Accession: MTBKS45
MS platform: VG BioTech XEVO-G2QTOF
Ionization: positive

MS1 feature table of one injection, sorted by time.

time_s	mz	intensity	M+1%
324	199.987	3.5e2	-
324	323.258	3.2e2	-
324	112.021	3.0e2	-
324	503.318	4.0e2	-
325	158.001	4.3e2	-
325	184.985	2.9e2	-
325	141.961	4.1e2	-
325	169.979	3.1e2	-
325	323.262	3.6e2	-
325	335.061	3.2e2	-
325	209.155	2.7e2	-
325	113.965	3.0e2	-
326	279.098	2.8e2	-
326	141.958	5.2e2	-
326	503.322	2.7e2	-
326	110.522	2.7e2	-
326	199.992	3.9e2	-
326	189.089	3.2e2	-
326	171.151	2.9e2	-
327	366.043	2.9e2	-
327	395.044	3.5e2	-
327	163.114	4.0e2	-
327	189.093	4.6e2	-
328	156.968	2.8e2	-
328	133.100	4.4e2	-
328	169.981	2.8e2	-
328	581.166	2.7e2	-
328	199.987	3.7e2	-
328	403.177	3.6e2	-
328	560.242	2.6e2	-
328	133.103	3.8e2	-
329	597.128	4.1e2	-
329	128.952	2.7e2	-
329	596.121	5.7e2	-
329	184.987	3.1e2	-
329	110.520	2.6e2	-
329	192.148	4.5e2	-
329	154.991	4.0e2	-
329	560.238	2.7e2	-
330	526.192	3.6e2	44
330	159.966	2.6e2	-
330	421.186	4.5e2	24
330	199.990	3.4e2	-
330	525.190	6.0e2	-
330	128.951	3.2e2	-
332	191.148	3.6e2	-
332	156.964	3.2e2	-
332	159.965	2.9e2	-
333	111.522	2.8e2	-
333	141.962	3.3e2	-
333	199.986	2.7e2	-
333	171.995	3.4e2	-
334	207.143	2.8e2	-
334	207.138	3.6e2	-
334	113.965	3.2e2	-
334	199.990	4.6e2	-
334	171.150	2.8e2	-
334	169.980	3.6e2	-
334	128.952	3.8e2	-
334	225.148	2.7e2	-
335	199.987	3.7e2	-
335	159.968	2.9e2	-
335	112.518	2.6e2	-
336	158.003	4.1e2	-
336	184.987	2.9e2	-
336	154.993	2.8e2	-
337	279.097	3.0e2	-
338	184.986	2.9e2	-
338	113.966	3.5e2	-
338	154.990	3.5e2	-
338	110.522	2.8e2	-
338	199.990	4.4e2	21
339	182.963	3.0e2	-
339	184.986	3.0e2	-
340	182.986	5.2e2	-
340	146.063	3.4e2	-
340	171.994	3.0e2	-
340	169.979	3.3e2	-
340	171.151	3.4e2	-
340	184.988	3.4e2	-
340	179.110	2.8e2	-
340	169.975	3.3e2	-
341	171.992	3.5e2	-
342	113.966	3.4e2	-
342	663.283	3.2e2	43
343	171.149	3.2e2	-
343	113.963	3.1e2	-
343	156.969	2.7e2	-
343	171.154	3.5e2	-
344	141.961	3.8e2	-
344	169.976	2.9e2	-
345	110.522	3.1e2	-
345	199.988	4.1e2	-
345	169.980	3.5e2	-
345	156.967	2.6e2	-
345	141.959	4.9e2	-
345	184.987	3.5e2	-
345	113.965	2.9e2	-
346	184.983	4.2e2	-
346	130.007	2.7e2	-
347	154.991	4.4e2	-
348	141.962	4.0e2	-
348	128.951	3.5e2	-
348	158.005	4.9e2	-
349	171.994	3.6e2	-
349	113.964	3.3e2	-
349	184.985	2.8e2	-
349	130.009	2.8e2	-
349	169.978	3.5e2	-
349	171.147	3.3e2	-
349	139.990	2.8e2	-
350	199.986	3.7e2	-
350	128.950	4.3e2	-
350	169.976	3.1e2	-
351	111.521	2.7e2	-
351	158.004	4.8e2	-
351	182.986	4.5e2	-
351	176.973	2.6e2	-
351	156.968	3.1e2	-
352	128.953	3.4e2	-
352	169.977	3.0e2	-
353	113.963	3.2e2	-
353	159.962	4.1e2	-
354	199.988	4.9e2	-
354	171.150	3.0e2	-
354	207.065	3.3e2	-
354	169.977	2.9e2	-
355	171.991	3.2e2	-
355	159.968	2.8e2	-
355	110.521	3.4e2	-
356	171.147	2.7e2	-
356	169.979	3.1e2	-
357	184.986	3.3e2	-
357	159.965	2.9e2	-
358	137.987	2.6e2	-
358	158.004	5.2e2	-
359	199.992	2.9e2	-
359	199.986	3.0e2	-
359	128.951	4.1e2	-
360	182.986	6.0e2	-
360	159.962	2.9e2	-
360	199.991	3.6e2	-
360	111.525	2.6e2	-
361	171.993	3.4e2	-
361	154.989	4.3e2	-
362	154.993	3.8e2	-
363	110.520	3.0e2	-
365	111.521	3.6e2	-
365	186.981	2.6e2	-
366	184.987	4.2e2	-
366	110.518	3.3e2	-
366	113.964	3.0e2	-
366	141.958	5.0e2	-
366	171.993	4.0e2	-
366	130.009	3.6e2	-
366	219.174	3.4e2	-
366	169.978	4.6e2	-
366	111.524	2.7e2	-
366	171.995	2.9e2	-
366	182.985	5.5e2	-
367	199.989	4.6e2	-
368	159.964	2.9e2	-
369	112.016	4.7e2	-
370	184.985	4.1e2	-
370	171.994	4.6e2	-
370	158.002	3.6e2	-
370	156.967	3.0e2	-
371	171.991	2.8e2	-
371	128.951	5.0e2	-
371	137.988	3.3e2	-
371	158.002	3.8e2	-
372	158.005	3.5e2	-
372	199.988	4.2e2	-
372	137.986	2.9e2	-
372	154.991	4.5e2	-
373	163.040	4.0e2	-
373	176.972	2.8e2	-
373	199.991	3.5e2	-
373	163.039	3.4e2	-
375	158.003	3.9e2	-
375	184.985	3.7e2	-
375	113.964	3.1e2	-
375	137.987	2.9e2	-
376	226.178	2.7e2	-
376	184.988	2.7e2	-
376	226.182	5.0e2	-
377	159.965	3.8e2	-
377	169.976	3.0e2	-
377	226.179	4.6e2	-
378	171.992	3.3e2	-
378	184.985	3.9e2	-
378	184.988	2.9e2	-
378	171.150	3.5e2	-
379	182.985	6.1e2	14
379	154.991	5.1e2	-
379	137.988	3.1e2	-
380	184.987	4.3e2	-
380	156.966	2.9e2	-
380	159.968	2.9e2	-
381	110.523	2.7e2	-
381	113.017	2.8e2	-
381	110.521	3.2e2	-
382	111.521	4.1e2	-
382	169.978	3.0e2	-
383	111.520	3.3e2	-
383	156.966	2.8e2	-
384	137.988	3.5e2	-
384	110.522	3.4e2	-
384	128.952	3.7e2	-
384	128.950	3.3e2	-
385	199.988	5.1e2	-
385	213.147	3.4e2	-
385	159.968	3.2e2	-
386	184.985	4.4e2	-
386	182.961	2.7e2	-
387	169.979	2.9e2	-
387	171.993	4.2e2	-
387	112.520	2.8e2	-
387	186.988	2.7e2	-
387	130.009	2.8e2	-
387	111.522	2.8e2	-
387	110.522	2.9e2	-
388	141.959	5.6e2	-
389	128.950	3.9e2	-
389	156.967	2.8e2	-
389	184.986	5.0e2	15
389	199.991	4.0e2	-
389	171.994	3.2e2	-
390	141.962	3.2e2	-
390	169.980	3.3e2	-
390	113.963	3.1e2	-
390	159.967	3.0e2	-
390	158.003	4.6e2	-
390	176.971	3.2e2	-
390	154.989	4.3e2	-
390	111.521	4.0e2	-
391	156.967	3.0e2	-
392	139.989	2.9e2	-
392	171.149	2.8e2	-
393	158.007	2.7e2	-
393	171.993	5.2e2	-
393	199.990	4.2e2	-
393	154.990	4.0e2	-
394	110.522	3.2e2	-
394	171.147	2.9e2	-
394	111.522	2.9e2	-
395	199.990	4.7e2	-
395	182.986	6.1e2	-
395	158.003	4.8e2	-
395	169.978	3.9e2	-
395	171.991	3.3e2	-
395	184.986	3.7e2	-
395	113.963	2.8e2	-
395	159.965	3.3e2	-
396	169.978	3.9e2	-
396	110.520	2.9e2	-
396	130.009	2.9e2	-
397	110.522	3.2e2	-
397	154.990	5.2e2	-
397	171.150	3.3e2	-
397	128.952	3.9e2	-
398	112.518	2.8e2	-
398	128.950	3.4e2	-
398	154.987	3.0e2	-
399	159.967	3.7e2	-
399	137.988	3.6e2	-
399	113.966	3.2e2	-
399	169.981	2.8e2	-
399	184.989	3.9e2	-
399	171.991	3.1e2	-
400	171.994	4.2e2	-
400	243.099	4.5e2	-
400	186.983	3.1e2	-
400	130.012	3.0e2	-
401	169.975	3.1e2	-
401	169.978	3.2e2	-
401	110.519	3.1e2	-
401	211.154	6.1e2	-
401	113.962	3.7e2	-
401	128.951	3.9e2	-
402	184.989	4.1e2	-
402	182.982	3.4e2	-
402	276.068	2.9e2	-
402	227.136	2.7e2	-
402	199.989	3.4e2	-
402	171.992	3.6e2	-
403	205.146	5.3e2	-
403	211.148	3.3e2	-
403	128.950	4.0e2	-
403	158.003	4.0e2	-
404	141.959	5.4e2	-
404	199.988	3.9e2	-
404	130.010	2.8e2	-
404	227.125	3.3e2	-
404	159.967	3.0e2	-
405	176.972	3.0e2	-
405	182.986	5.9e2	-
405	110.521	3.2e2	-
406	154.990	3.8e2	-
406	171.149	2.8e2	-
406	128.949	3.2e2	-
406	141.961	4.3e2	-
406	169.981	4.8e2	-
407	184.987	4.6e2	12
407	199.986	3.3e2	-
407	171.992	3.0e2	-
407	111.522	3.4e2	-
407	137.988	3.5e2	-
407	113.964	3.4e2	-
408	171.995	3.9e2	-
408	169.979	2.9e2	-
409	159.965	3.3e2	-
409	158.003	3.8e2	-
409	110.521	3.6e2	-
409	158.006	2.9e2	-
410	130.009	2.7e2	-
410	199.990	5.4e2	-
411	156.968	3.0e2	-
411	111.521	2.8e2	-
411	182.989	5.3e2	-
411	163.113	2.8e2	-
411	109.026	2.8e2	-
411	111.524	2.8e2	-
411	335.061	3.7e2	-
411	186.982	2.8e2	-
411	317.049	4.7e2	17
412	159.965	3.1e2	-
412	518.110	3.1e2	-
412	518.119	2.7e2	-
413	141.960	5.7e2	-
413	482.218	2.9e2	-
413	110.522	2.8e2	-
413	317.053	6.1e2	-
413	127.039	3.4e2	-
413	335.059	5.8e2	-
413	169.977	3.8e2	-
413	159.963	3.2e2	-
414	518.110	2.9e2	-
414	182.985	5.3e2	-
414	154.990	4.4e2	-
414	158.003	3.4e2	-
414	199.989	4.3e2	-
414	482.225	3.1e2	-
414	169.979	3.4e2	-
415	335.058	4.0e2	-
415	317.054	3.2e2	-
415	154.987	2.7e2	-
416	137.987	3.2e2	-
416	158.004	3.5e2	-
416	128.949	2.9e2	-
416	171.150	3.8e2	-
416	111.522	3.5e2	-
417	159.961	3.0e2	-
417	154.991	4.4e2	-
417	171.994	3.7e2	-
418	159.965	4.2e2	-
418	113.964	3.3e2	-
419	128.951	4.5e2	-
419	169.977	4.0e2	-
419	159.969	3.1e2	-
419	111.522	2.7e2	-
420	137.988	3.0e2	-
420	112.519	2.7e2	-
420	171.996	3.5e2	-
420	130.005	2.9e2	-
421	111.521	3.4e2	-
421	182.985	5.9e2	-
421	128.951	4.7e2	-
421	110.521	3.9e2	-
422	141.959	5.2e2	-
422	171.149	3.1e2	-
423	184.986	4.3e2	-
423	171.994	2.9e2	-
423	156.969	3.1e2	-
423	111.521	2.7e2	-
423	184.990	4.0e2	-
423	156.966	3.3e2	-
424	169.978	3.9e2	-
424	110.521	4.9e2	-
424	130.009	3.5e2	-
425	184.986	4.7e2	-
425	171.151	3.6e2	-
425	113.017	2.9e2	-
426	113.965	4.7e2	-
426	171.990	3.4e2	-
426	111.523	3.0e2	-
427	184.984	3.8e2	-
427	111.520	3.4e2	-
427	130.008	3.0e2	-
427	223.987	3.1e2	-
427	154.991	4.5e2	-
428	156.967	3.4e2	-
428	128.954	2.8e2	-
429	184.985	6.0e2	-
430	169.978	5.1e2	-
430	171.993	3.8e2	-
431	158.004	3.1e2	-
431	159.965	2.8e2	-
431	110.522	3.2e2	-
432	184.989	3.2e2	-
